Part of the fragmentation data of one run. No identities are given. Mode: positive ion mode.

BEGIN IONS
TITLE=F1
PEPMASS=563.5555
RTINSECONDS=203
136.062 88
157.050 15
312.044 16
314.041 25
410.030 16
428.041 100
437.863 13
508.007 42
558.574 14
563.556 50
END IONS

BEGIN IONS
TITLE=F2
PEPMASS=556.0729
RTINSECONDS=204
136.061 64
179.052 9
308.094 12
330.060 11
331.051 8
428.036 11
428.911 8
429.012 12
502.076 15
556.073 100
END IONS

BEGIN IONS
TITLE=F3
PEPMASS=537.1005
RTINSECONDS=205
136.061 100
159.061 18
177.032 16
184.097 15
293.100 12
428.037 50
437.156 17
464.125 14
508.003 64
537.097 81
END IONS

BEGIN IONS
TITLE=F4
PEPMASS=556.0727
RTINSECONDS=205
136.062 71
137.062 16
184.098 6
216.900 6
332.890 7
428.041 16
491.545 11
502.068 7
547.063 7
556.074 100
END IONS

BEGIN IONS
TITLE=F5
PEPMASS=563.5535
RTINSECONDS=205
136.062 87
312.047 25
314.038 24
330.057 14
394.011 22
410.026 17
428.036 57
437.144 11
507.998 24
563.557 100
END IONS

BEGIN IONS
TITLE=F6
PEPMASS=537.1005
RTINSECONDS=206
136.061 100
177.032 28
231.047 10
293.096 9
335.084 8
428.031 28
437.150 8
464.098 12
508.002 59
537.099 84
END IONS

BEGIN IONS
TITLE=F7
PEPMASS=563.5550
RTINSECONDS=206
136.061 100
314.038 16
315.038 11
330.058 10
394.003 10
395.011 12
410.027 12
428.035 52
507.999 24
563.561 43
END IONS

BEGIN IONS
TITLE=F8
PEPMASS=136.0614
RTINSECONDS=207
115.004 11
118.068 6
136.062 100
END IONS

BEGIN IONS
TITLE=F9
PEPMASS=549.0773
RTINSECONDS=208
136.061 60
178.037 21
293.098 19
317.059 30
383.707 23
396.913 21
428.035 25
437.163 19
526.984 36
549.083 100
END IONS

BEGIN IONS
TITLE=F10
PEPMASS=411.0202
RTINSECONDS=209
133.033 20
136.062 100
157.138 21
164.017 19
179.049 29
203.015 21
319.008 20
320.008 37
338.092 21
394.008 27
END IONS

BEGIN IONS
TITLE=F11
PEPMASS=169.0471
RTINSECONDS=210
100.995 7
105.092 5
113.036 11
131.968 7
146.996 9
152.090 9
154.017 7
157.008 10
163.027 9
169.047 100
END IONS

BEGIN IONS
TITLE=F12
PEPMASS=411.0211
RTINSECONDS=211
136.064 100
154.032 8
191.980 8
281.096 12
282.096 11
320.005 8
330.021 8
331.090 11
350.200 10
411.016 14
END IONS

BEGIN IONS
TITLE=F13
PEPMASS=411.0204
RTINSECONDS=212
136.060 100
137.063 23
149.070 19
267.944 19
319.298 18
319.961 20
353.013 19
367.919 17
386.842 18
409.141 16
END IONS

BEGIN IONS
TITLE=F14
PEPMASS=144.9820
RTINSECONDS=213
121.012 9
121.966 100
122.021 15
123.959 13
125.985 8
128.988 6
130.041 10
131.964 15
142.013 7
144.981 32
END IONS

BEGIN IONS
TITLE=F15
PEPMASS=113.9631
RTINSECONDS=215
83.051 11
90.947 14
91.948 7
100.943 19
102.007 11
113.962 100
END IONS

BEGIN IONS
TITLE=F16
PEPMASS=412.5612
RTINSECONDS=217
136.062 100
136.929 5
137.066 7
335.067 6
348.069 19
349.068 8
356.408 5
379.016 8
397.027 7
403.039 5
END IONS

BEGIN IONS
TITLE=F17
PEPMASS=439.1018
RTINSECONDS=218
120.079 23
136.064 60
243.089 25
315.019 24
337.032 19
341.125 33
348.067 52
396.102 31
421.088 23
439.102 100
END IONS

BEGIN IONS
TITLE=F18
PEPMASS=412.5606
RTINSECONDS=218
130.050 5
136.062 100
136.929 9
323.043 5
348.068 36
359.073 4
370.031 4
379.011 4
397.024 7
410.230 4
END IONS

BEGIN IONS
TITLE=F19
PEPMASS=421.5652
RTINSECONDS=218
86.097 17
120.083 8
136.061 100
137.065 17
179.049 11
308.093 43
348.071 37
350.068 9
394.981 11
395.044 9
END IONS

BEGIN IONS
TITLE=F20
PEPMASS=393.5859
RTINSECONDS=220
136.062 100
137.063 3
172.093 5
243.088 17
330.054 4
341.125 4
348.071 59
349.074 4
350.077 5
359.131 10
END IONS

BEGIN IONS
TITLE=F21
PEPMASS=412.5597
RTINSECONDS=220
88.020 9
136.061 100
281.034 20
348.068 20
360.999 8
397.020 10
397.684 7
400.809 8
406.447 8
411.018 10
END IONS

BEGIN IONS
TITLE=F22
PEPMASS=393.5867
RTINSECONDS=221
81.034 8
86.098 10
136.062 100
198.068 10
220.087 8
232.084 8
243.091 23
244.091 8
348.070 82
391.220 9
END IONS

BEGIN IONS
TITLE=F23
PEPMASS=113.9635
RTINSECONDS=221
90.949 23
110.978 13
113.964 100
END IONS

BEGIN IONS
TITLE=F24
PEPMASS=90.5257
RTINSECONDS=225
77.999 28
79.018 6
82.997 12
87.004 100
87.996 5
88.022 6
END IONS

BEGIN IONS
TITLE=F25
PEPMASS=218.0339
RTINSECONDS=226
98.974 56
135.072 28
147.000 41
156.987 33
158.995 62
177.009 100
177.953 32
177.987 33
182.031 28
195.008 50
END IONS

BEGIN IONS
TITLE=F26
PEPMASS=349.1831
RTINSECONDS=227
136.061 18
175.051 7
178.105 7
202.122 7
204.058 7
233.096 7
261.968 7
321.087 7
347.211 15
349.186 100
END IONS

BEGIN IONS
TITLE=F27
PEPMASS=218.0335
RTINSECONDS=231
76.038 100
98.975 84
140.001 84
158.010 84
158.998 82
174.971 64
177.012 55
181.115 51
190.033 51
195.015 55
END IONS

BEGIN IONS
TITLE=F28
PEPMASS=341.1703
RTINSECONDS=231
130.077 9
134.047 9
136.075 30
264.080 12
265.090 9
282.095 20
284.704 9
298.077 12
305.138 10
341.169 100
END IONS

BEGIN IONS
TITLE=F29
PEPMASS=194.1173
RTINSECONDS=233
127.997 7
135.041 41
136.022 14
154.013 6
164.060 14
177.110 11
179.032 10
192.013 12
194.115 100
END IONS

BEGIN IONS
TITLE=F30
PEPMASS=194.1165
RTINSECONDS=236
93.068 8
120.083 59
131.954 7
135.045 16
137.059 7
163.021 9
171.962 6
176.028 7
182.067 9
194.119 100
END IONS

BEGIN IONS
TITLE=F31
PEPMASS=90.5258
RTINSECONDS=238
77.998 23
79.003 9
79.020 6
82.996 17
87.003 100
END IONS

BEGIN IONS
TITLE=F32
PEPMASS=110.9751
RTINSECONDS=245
77.993 16
87.004 100
87.069 20
90.947 31
96.011 29
98.990 15
99.012 55
109.031 16
110.975 34
END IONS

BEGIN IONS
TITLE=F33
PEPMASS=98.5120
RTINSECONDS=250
87.004 81
87.969 72
95.032 100
96.998 89
END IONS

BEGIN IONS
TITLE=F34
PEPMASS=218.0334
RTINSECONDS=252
126.972 79
130.998 71
134.964 74
143.954 100
145.981 63
158.098 68
181.154 97
183.104 68
193.969 61
205.059 61
END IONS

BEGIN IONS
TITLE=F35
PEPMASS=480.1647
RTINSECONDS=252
129.106 62
156.013 61
214.012 57
259.041 100
351.112 75
438.530 92
477.143 57
477.301 59
477.575 64
478.487 66
END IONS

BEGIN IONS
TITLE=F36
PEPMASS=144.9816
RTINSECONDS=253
98.985 12
113.010 16
118.064 13
121.965 33
122.015 32
124.009 13
126.965 11
131.960 61
142.017 15
144.983 100
END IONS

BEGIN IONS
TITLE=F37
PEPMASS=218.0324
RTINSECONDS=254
98.976 23
135.007 22
158.016 43
159.000 48
161.065 37
164.988 24
177.006 100
183.015 25
202.020 24
214.997 30
END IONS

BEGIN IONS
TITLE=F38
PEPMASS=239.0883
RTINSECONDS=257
116.986 80
132.963 80
134.992 88
158.996 100
178.994 75
204.052 88
214.098 70
217.050 90
218.039 80
222.116 83
END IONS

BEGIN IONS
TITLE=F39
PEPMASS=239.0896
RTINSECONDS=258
98.974 21
116.988 18
155.973 14
164.117 12
173.983 22
178.021 13
195.017 20
219.032 15
230.098 14
239.091 100
END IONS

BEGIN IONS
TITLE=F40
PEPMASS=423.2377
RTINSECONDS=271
104.054 8
116.070 8
174.053 8
175.116 8
247.014 9
273.122 8
279.199 7
311.207 7
401.289 10
423.239 100
END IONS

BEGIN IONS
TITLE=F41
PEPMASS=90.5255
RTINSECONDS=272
77.998 15
79.017 12
87.004 100
88.023 21
END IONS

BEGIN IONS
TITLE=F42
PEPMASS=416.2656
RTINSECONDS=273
99.079 12
101.948 7
136.067 7
144.093 6
189.117 10
224.067 9
244.911 8
302.153 7
355.222 7
416.264 100
END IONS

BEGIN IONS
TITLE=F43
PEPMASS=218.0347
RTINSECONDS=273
98.974 51
139.030 33
150.968 29
157.077 31
158.013 48
159.000 29
159.061 27
173.981 30
177.008 100
212.996 33
END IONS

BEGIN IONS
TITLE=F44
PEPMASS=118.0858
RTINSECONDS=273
106.019 11
118.085 100
END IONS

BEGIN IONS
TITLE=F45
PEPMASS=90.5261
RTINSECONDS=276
77.997 30
79.017 13
86.979 9
87.004 100
88.002 9
END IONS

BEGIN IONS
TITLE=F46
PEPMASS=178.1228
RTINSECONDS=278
98.975 9
103.040 10
106.994 11
116.984 13
119.052 44
132.005 4
135.922 9
178.124 100
END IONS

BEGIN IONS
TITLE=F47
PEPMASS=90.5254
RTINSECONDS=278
77.998 50
82.979 10
87.005 100
END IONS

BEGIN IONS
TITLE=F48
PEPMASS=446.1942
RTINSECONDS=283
127.057 25
136.074 20
162.023 44
196.116 17
214.123 22
256.100 17
299.142 100
300.150 30
377.669 17
446.194 98
END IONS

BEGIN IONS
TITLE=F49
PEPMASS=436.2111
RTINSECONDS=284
127.113 35
159.084 40
162.026 50
202.125 31
287.147 71
290.142 27
305.151 51
359.164 41
434.194 100
436.205 58
END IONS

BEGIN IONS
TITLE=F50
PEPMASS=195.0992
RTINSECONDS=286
109.067 9
122.018 10
134.966 6
135.041 11
155.971 20
171.986 8
172.132 8
173.985 7
177.025 6
195.100 100
END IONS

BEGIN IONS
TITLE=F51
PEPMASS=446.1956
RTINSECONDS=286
162.023 23
179.047 19
189.036 16
214.126 29
247.099 11
299.141 39
300.141 22
308.091 12
317.152 16
446.201 100
END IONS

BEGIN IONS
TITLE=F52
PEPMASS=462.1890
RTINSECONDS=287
86.098 8
130.049 19
162.025 23
174.168 7
177.033 47
230.122 8
291.061 7
333.149 36
388.151 7
462.188 100
END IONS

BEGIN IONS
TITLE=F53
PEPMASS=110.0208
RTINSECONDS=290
77.000 24
77.998 16
79.017 17
82.994 16
86.010 19
87.004 100
96.011 38
98.013 18
104.038 26
110.020 18
END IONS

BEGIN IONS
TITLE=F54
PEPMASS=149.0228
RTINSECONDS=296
99.044 6
112.077 10
128.984 6
149.024 100
END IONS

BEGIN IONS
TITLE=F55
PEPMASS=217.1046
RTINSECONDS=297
95.016 11
155.974 17
157.977 11
159.011 17
172.043 16
177.010 14
192.991 11
198.136 10
201.088 26
217.103 100
END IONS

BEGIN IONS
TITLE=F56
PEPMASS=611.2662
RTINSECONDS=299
205.979 25
223.986 16
528.228 10
535.228 7
552.227 15
568.830 6
570.241 100
571.244 31
588.249 39
589.248 7
END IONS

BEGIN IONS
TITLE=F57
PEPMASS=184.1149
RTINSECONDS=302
84.961 11
98.974 12
116.988 13
141.965 12
143.089 87
160.966 19
161.099 100
163.118 23
173.065 11
184.115 82
END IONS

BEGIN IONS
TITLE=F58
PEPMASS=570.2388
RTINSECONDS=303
163.966 9
181.983 5
308.087 6
542.242 8
543.253 5
552.226 11
553.232 6
554.280 9
560.249 6
570.240 100
END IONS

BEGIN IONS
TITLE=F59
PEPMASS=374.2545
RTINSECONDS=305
93.073 8
114.102 7
135.115 12
166.053 9
172.149 9
221.009 8
297.173 10
303.915 8
357.248 8
374.257 100
END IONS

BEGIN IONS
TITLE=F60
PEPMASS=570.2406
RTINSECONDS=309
426.233 3
516.210 4
517.212 3
518.251 3
524.247 3
534.222 14
535.220 8
552.233 11
553.239 7
570.241 100
END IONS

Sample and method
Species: Mus musculus
MS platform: maXis
Preparation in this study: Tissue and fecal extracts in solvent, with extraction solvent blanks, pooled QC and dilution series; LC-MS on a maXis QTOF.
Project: CalTech murine model autism study
Tags: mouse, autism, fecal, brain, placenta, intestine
